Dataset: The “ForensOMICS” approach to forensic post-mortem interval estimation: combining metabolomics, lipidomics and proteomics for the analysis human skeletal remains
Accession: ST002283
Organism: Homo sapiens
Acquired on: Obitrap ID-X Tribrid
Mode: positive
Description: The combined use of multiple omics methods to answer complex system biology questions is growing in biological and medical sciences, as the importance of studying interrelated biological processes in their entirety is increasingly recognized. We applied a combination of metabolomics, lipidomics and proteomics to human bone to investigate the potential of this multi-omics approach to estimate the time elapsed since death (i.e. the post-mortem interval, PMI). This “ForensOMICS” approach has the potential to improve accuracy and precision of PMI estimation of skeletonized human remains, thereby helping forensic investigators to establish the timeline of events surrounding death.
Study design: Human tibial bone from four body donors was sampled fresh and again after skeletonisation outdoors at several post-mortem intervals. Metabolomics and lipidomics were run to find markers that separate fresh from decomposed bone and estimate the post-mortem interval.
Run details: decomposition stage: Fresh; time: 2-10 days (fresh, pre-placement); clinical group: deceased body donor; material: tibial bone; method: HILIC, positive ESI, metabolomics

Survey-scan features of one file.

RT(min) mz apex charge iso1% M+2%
10.00 315.1766 4.3e4 - - -
10.00 189.1227 4.3e4 - - -
10.01 129.0654 1.6e5 - - -
10.01 372.1874 8.9e4 1 25 -
10.02 173.4621 5.9e4 - - -
10.02 324.9458 5.0e4 - - -
10.03 173.4600 1.2e5 - - -
10.03 382.2082 5.4e4 - - -
10.06 200.1752 1.2e5 - - -
10.07 301.1498 1.0e5 1 12 -
10.10 132.0651 2.7e5 1 6 -
10.10 176.0289 6.6e4 - - -
10.10 816.6386 4.7e4 - - -
10.16 244.1284 1.1e5 - - -
10.16 230.1969 6.7e4 - - -
10.16 260.1710 5.8e4 - - -
10.16 256.2206 5.7e4 - - -
10.20 189.1340 3.1e5 1 8 -
10.20 125.9858 2.0e5 - - -
10.20 667.9791 1.2e5 - - -
10.20 623.9528 1.0e5 - - -
10.20 549.9162 1.0e5 - - -
10.20 638.4697 7.8e4 - - -
10.20 505.8903 5.3e4 - - -
10.20 753.4699 5.1e4 - - -
10.20 687.9323 4.7e4 - - -
10.20 548.3630 4.6e4 - - -
10.20 414.1978 4.6e4 - - -
10.20 567.3602 4.4e4 - - -
10.20 577.3654 4.3e4 - - -
10.20 731.9588 4.3e4 - - -
10.20 660.9844 4.1e4 - - -
10.20 266.1103 4.1e4 - - -
10.21 170.1646 7.0e4 - - -
10.21 548.7266 5.0e4 - - -
10.23 173.0915 1.4e5 1 13 -
10.26 229.1176 2.5e5 1 10 -
10.26 244.0841 4.2e4 - - -
10.31 343.2082 5.5e4 - - -
10.32 228.1811 1.8e5 - - -
10.32 441.2451 4.9e4 - - -
10.32 173.4595 4.6e4 - - -
10.32 171.1599 4.1e4 - - -
10.32 147.0759 4.1e4 - - -
10.33 286.1389 5.8e4 - - -
10.33 241.2015 4.9e4 - - -
10.33 463.2270 4.0e4 - - -
10.34 164.0289 1.5e5 - - -
10.34 300.0034 6.7e4 - - -
10.34 300.1658 4.8e4 - - -
10.34 508.3246 4.7e4 3 115 -
10.34 665.9196 4.3e4 2 44 -
10.35 432.2796 2.6e5 - - -
10.35 388.2539 2.6e5 - - -
10.35 125.9858 2.6e5 - - -
10.35 703.5060 2.5e5 - - -
10.35 659.9815 2.4e5 - - -
10.35 593.4406 2.4e5 1 32 -
10.35 681.9945 2.2e5 - - -
10.35 322.1476 2.2e5 1 11 -
10.35 520.3315 2.0e5 - - -
10.35 615.9552 2.0e5 1 11 -
10.35 564.3575 1.9e5 - - -
10.35 527.4016 1.7e5 2 45 -
10.35 571.9292 1.4e5 - - -
10.35 608.3837 1.4e5 - - -
10.35 689.4903 1.4e5 2 75 -
10.35 579.4248 1.3e5 - - -
10.35 284.2059 1.1e5 - - -
10.35 733.5166 1.1e5 1 44 -
10.35 416.2849 1.0e5 - - -
10.35 192.1377 1.0e5 - - -
10.35 712.0051 9.6e4 - - -
10.35 652.4099 9.2e4 1 42 -
10.35 372.2590 9.1e4 - - -
10.35 660.4832 8.9e4 - - -
10.35 281.1212 8.9e4 - - -
10.35 513.3860 8.7e4 - - -
10.35 621.3916 8.6e4 2 40 -
10.35 599.3785 8.5e4 - - -
10.35 601.9398 8.0e4 - - -
10.35 423.2745 8.0e4 - - -
10.35 687.4307 7.9e4 - - -
10.35 460.3110 7.8e4 - - -
10.35 756.0309 7.4e4 - - -
10.35 477.3089 7.0e4 - - -
10.35 857.5970 6.9e4 - - -
10.35 904.6908 6.8e4 - - -
10.35 948.7171 6.4e4 1 71 -
10.35 740.4623 6.4e4 1 34 -
10.35 550.4175 6.3e4 - - -
10.35 880.1108 6.0e4 - - -
10.35 491.3732 5.9e4 - - -
10.35 483.3756 5.8e4 - - -
10.35 393.2092 5.8e4 - - -
10.35 772.6124 5.6e4 - - -
10.35 504.3369 5.5e4 - - -
10.35 493.6494 5.4e4 - - -
10.35 567.0253 5.4e4 - - -
10.35 537.6752 5.3e4 - - -
10.35 120.0651 5.1e4 - - -
10.35 668.4808 5.1e4 - - -
10.35 305.1561 4.8e4 - - -
10.35 860.6647 4.8e4 - - -
10.35 301.2590 4.8e4 - - -
10.35 728.5868 4.7e4 - - -
10.35 383.1922 4.6e4 - - -
10.35 993.7462 4.4e4 - - -
10.35 844.0823 4.4e4 - - -
10.35 784.4882 4.3e4 - - -
10.35 464.2980 4.1e4 - - -
10.35 865.5932 4.0e4 - - -
10.39 546.2634 5.0e4 - - -
10.42 307.1369 4.6e4 - - -
10.42 285.1550 8.1e4 - - -
10.48 125.9859 2.4e5 - - -
10.48 770.5486 6.9e4 - - -
10.48 287.2184 6.6e4 - - -
10.48 775.4832 5.4e4 - - -
10.48 563.4022 5.1e4 - - -
10.48 552.3506 4.4e4 - - -
10.49 246.1554 1.2e5 - - -
10.50 198.0426 1.7e5 - - -
10.50 220.0245 6.1e4 - - -
10.50 242.0063 4.9e4 - - -
10.51 152.0372 4.1e4 - - -
10.52 356.1923 6.2e4 - - -
10.53 317.1924 4.7e4 - - -
10.60 125.9858 2.0e5 - - -
10.60 501.2447 5.0e4 1 32 -
10.62 283.1870 8.0e4 - - -
10.65 494.8106 8.8e4 - - -
10.66 258.1093 7.8e4 - - -
10.68 125.9858 2.1e5 - - -
10.68 471.7947 4.6e4 - - -
10.71 130.0494 6.1e4 - - -
10.71 173.4615 4.2e4 - - -
10.71 191.0397 4.1e4 - - -
10.72 210.0165 4.1e4 - - -
10.73 166.0527 1.2e5 - - -
10.74 285.2026 3.1e5 1 11 -
10.78 202.1908 5.2e4 - - -
10.80 125.9858 2.4e5 - - -
10.80 173.4603 7.9e4 - - -
10.80 150.0133 6.9e4 - - -
10.80 240.1799 6.5e4 - - -
10.82 379.2086 4.8e4 - - -
10.86 558.2656 4.8e4 - - -
10.88 202.1657 1.2e5 - - -
10.94 563.0671 4.7e4 - - -
10.95 357.2490 9.6e4 1 19 -
10.95 328.2322 9.3e4 1 13 -
10.96 131.1287 5.4e4 - - -
10.96 238.1516 4.0e4 - - -
10.98 494.8108 2.3e5 - - -
10.98 471.7947 1.5e5 - - -
10.98 139.9875 8.1e4 - - -
10.98 470.8108 7.8e4 - - -
10.98 306.8924 6.3e4 - - -
10.98 143.9586 5.8e4 - - -
10.98 521.7711 5.6e4 - - -
10.98 140.9953 4.4e4 - - -
10.98 392.8148 4.0e4 - - -
11.01 303.8829 3.3e5 - - -
11.01 125.9858 2.7e5 - - -
11.01 184.9850 1.3e5 - - -
11.01 453.7844 6.9e4 - - -
11.01 186.9804 5.5e4 - - -
11.01 492.8153 5.3e4 - - -
11.01 275.8871 4.5e4 - - -
11.04 186.1344 4.6e4 - - -
11.09 220.1498 1.2e5 3 36 -
11.09 709.4436 4.8e4 - - -
11.09 548.3918 4.5e4 - - -
11.09 445.2874 4.4e4 - - -
11.11 303.8830 1.7e5 - - -
11.11 173.4620 5.2e4 - - -
11.11 533.7169 4.3e4 - - -
11.13 229.4815 4.1e4 - - -
11.21 259.1870 8.3e4 - - -
11.24 188.1500 3.2e5 1 6 -
11.25 343.8745 4.7e4 - - -
11.26 288.9211 2.3e5 - - -
11.32 303.8828 2.4e5 - - -
11.32 494.8106 2.3e5 - - -
11.32 471.7947 1.5e5 - - -
11.32 139.9874 8.2e4 - - -
11.32 470.8108 6.9e4 - - -
11.32 140.9953 4.9e4 - - -
11.32 186.9804 4.7e4 - - -
11.32 570.7112 4.6e4 - - -
11.32 521.7712 4.6e4 - - -
11.32 492.8160 4.5e4 - - -
11.38 189.1704 5.1e4 - - -
11.41 220.9339 1.4e5 - - -
11.41 356.9088 5.5e4 - - -
11.55 117.1382 5.3e4 - - -
11.65 130.1586 3.1e5 - - -
11.65 494.8106 2.6e5 1 14 -
11.65 471.7946 1.6e5 - - -
